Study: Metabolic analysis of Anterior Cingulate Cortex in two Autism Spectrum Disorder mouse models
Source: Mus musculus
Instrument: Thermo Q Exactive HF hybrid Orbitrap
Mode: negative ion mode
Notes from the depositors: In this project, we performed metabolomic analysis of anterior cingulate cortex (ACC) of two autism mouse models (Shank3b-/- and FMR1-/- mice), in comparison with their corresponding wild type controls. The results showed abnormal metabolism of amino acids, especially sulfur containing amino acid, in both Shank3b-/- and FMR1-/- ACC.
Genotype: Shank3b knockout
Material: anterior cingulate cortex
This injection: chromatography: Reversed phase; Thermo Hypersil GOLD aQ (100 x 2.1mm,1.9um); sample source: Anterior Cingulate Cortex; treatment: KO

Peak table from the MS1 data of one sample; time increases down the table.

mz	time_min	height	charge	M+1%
436.2426	14.71	1.6e5	-	-
700.3670	14.71	1.5e5	-	-
133.9241	14.71	1.3e5	-	-
375.2366	14.71	1.2e5	-	-
670.3963	14.72	1.1e6	1	33
352.2863	14.72	6.4e5	-	-
409.2464	14.72	4.9e5	-	-
665.4658	14.72	3.5e5	-	-
397.2374	14.72	3.1e5	-	-
638.3699	14.72	2.7e5	-	-
217.8544	14.72	2.6e5	-	-
292.2294	14.72	2.4e5	-	-
745.3719	14.72	2.1e5	-	-
115.9250	14.72	2.1e5	-	-
325.2756	14.72	2.0e5	-	-
238.9697	14.72	1.9e5	-	-
101.9246	14.72	1.9e5	-	-
684.4115	14.74	1.0e6	-	-
347.2438	14.74	1.0e6	-	-
313.2395	14.74	6.3e5	-	-
652.3855	14.74	3.0e5	-	-
215.0106	14.74	3.0e5	-	-
115.0405	14.74	2.5e5	-	-
431.1549	14.74	1.8e5	-	-
176.0596	14.74	1.3e5	-	-
437.2923	14.75	1.1e6	-	-
346.2480	14.75	3.5e5	-	-
129.0562	14.75	2.1e5	-	-
604.3636	14.77	1.2e6	1	38
506.3263	14.77	5.1e5	-	-
203.9465	14.77	4.0e5	-	-
171.1033	14.77	2.7e5	-	-
592.3633	14.77	2.2e5	-	-
256.4666	14.78	1.2e6	-	-
254.0085	14.78	1.2e6	-	-
627.4491	14.78	1.0e6	1	41
530.3027	14.78	9.7e5	-	-
138.5875	14.78	8.5e5	-	-
554.5830	14.78	4.7e5	-	-
269.2490	14.78	4.1e5	-	-
824.5840	14.78	1.1e6	1	37
1245.9005	14.78	7.4e5	1	87
433.1928	14.78	7.2e5	-	-
1049.6807	14.78	6.8e5	-	-
138.5907	14.78	4.7e5	-	-
388.2549	14.78	4.2e5	-	-
410.2775	14.80	6.6e5	-	-
252.4221	14.80	6.4e5	-	-
284.2689	14.80	5.9e5	-	-
232.0478	14.80	5.4e5	-	-
387.2528	14.80	5.4e5	-	-
435.2738	14.80	5.1e5	-	-
405.1744	14.80	4.8e5	-	-
531.2316	14.80	4.6e5	-	-
153.0160	14.80	2.6e5	-	-
824.6344	14.81	1.2e6	1	80
411.2743	14.81	1.0e6	-	-
583.4726	14.81	1.0e6	-	-
561.4904	14.81	7.2e5	-	-
584.4760	14.81	6.9e5	-	-
973.6303	14.81	6.6e5	-	-
1028.7903	14.81	5.8e5	-	-
131.0141	14.81	5.7e5	-	-
237.2228	14.81	5.3e5	-	-
389.2511	14.81	5.0e5	-	-
105.0176	14.81	3.9e5	-	-
628.4144	14.82	1.3e6	1	44
881.6244	14.82	1.3e6	1	59
627.4155	14.82	1.2e6	-	-
554.5168	14.82	1.1e6	-	-
642.4685	14.82	1.0e6	-	-
417.2419	14.82	9.7e5	-	-
358.2974	14.82	8.9e5	-	-
542.4670	14.82	8.6e5	-	-
727.4508	14.82	5.9e5	-	-
359.2651	14.82	5.1e5	-	-
351.2214	14.82	4.4e5	-	-
141.9291	14.82	3.8e5	-	-
433.2597	14.82	3.3e5	-	-
610.4276	14.82	3.2e5	-	-
355.1595	14.83	1.0e6	-	-
375.2739	14.83	8.6e5	-	-
823.6351	14.83	7.8e5	-	-
552.3325	14.83	6.3e5	-	-
635.4569	14.83	5.8e5	-	-
205.0874	14.83	5.7e5	-	-
252.4175	14.83	4.5e5	-	-
374.2774	14.83	4.3e5	-	-
309.2425	14.84	1.2e6	-	-
258.0923	14.84	6.2e5	-	-
215.0104	14.84	3.4e5	-	-
559.4722	14.85	6.7e5	-	-
136.8922	14.85	4.7e5	-	-
343.1415	14.85	4.5e5	-	-
537.4909	14.86	9.2e5	-	-
204.0909	14.86	3.3e5	-	-
190.0755	14.86	3.0e5	-	-
112.0521	14.86	3.0e5	-	-
431.1554	14.86	2.7e5	-	-
325.2756	14.87	4.6e5	-	-
